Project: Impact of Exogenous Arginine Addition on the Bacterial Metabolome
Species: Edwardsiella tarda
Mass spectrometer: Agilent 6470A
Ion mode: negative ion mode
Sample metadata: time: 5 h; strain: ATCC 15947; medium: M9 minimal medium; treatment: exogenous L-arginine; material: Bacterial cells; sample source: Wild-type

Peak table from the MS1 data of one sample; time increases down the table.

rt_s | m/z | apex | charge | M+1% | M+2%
353 | 146.986 | 2.0e6 | - | - | -
353 | 363.028 | 1.9e6 | - | - | -
353 | 669.347 | 1.8e6 | - | - | -
353 | 237.113 | 1.5e6 | - | - | -
353 | 192.928 | 1.5e6 | - | - | -
353 | 137.034 | 1.4e6 | - | - | -
353 | 653.425 | 1.3e6 | - | - | -
353 | 173.002 | 1.3e6 | - | - | -
353 | 245.139 | 1.2e6 | - | - | -
353 | 210.982 | 8.8e5 | - | - | -
353 | 258.916 | 7.3e5 | - | - | -
353 | 238.931 | 6.6e5 | - | - | -
353 | 116.904 | 6.1e5 | - | - | -
353 | 377.047 | 3.4e6 | - | - | -
353 | 214.993 | 3.2e6 | - | - | -
353 | 304.986 | 2.8e6 | - | - | -
353 | 315.027 | 1.9e6 | - | - | -
353 | 108.020 | 1.9e6 | - | - | -
353 | 185.002 | 1.5e6 | - | - | -
353 | 225.061 | 1.5e6 | - | - | -
353 | 168.029 | 1.4e6 | - | - | -
353 | 231.931 | 1.4e6 | - | - | -
353 | 200.997 | 1.3e6 | - | - | -
353 | 201.112 | 1.1e6 | - | - | -
353 | 505.266 | 9.2e5 | - | - | -
353 | 126.904 | 8.6e5 | - | - | -
353 | 299.032 | 8.6e5 | - | - | -
353 | 409.049 | 7.6e5 | - | - | -
353 | 422.991 | 7.3e5 | - | - | -
354 | 125.096 | 3.6e6 | - | - | -
354 | 210.999 | 3.0e6 | - | - | -
354 | 116.994 | 3.0e6 | - | - | -
354 | 198.998 | 2.4e6 | - | - | -
354 | 196.983 | 2.0e6 | - | - | -
354 | 285.016 | 1.9e6 | - | - | -
354 | 345.053 | 1.9e6 | - | - | -
354 | 380.157 | 1.5e6 | - | - | -
354 | 332.020 | 1.0e6 | - | - | -
354 | 155.070 | 1.0e6 | - | - | -
354 | 166.014 | 9.7e5 | - | - | -
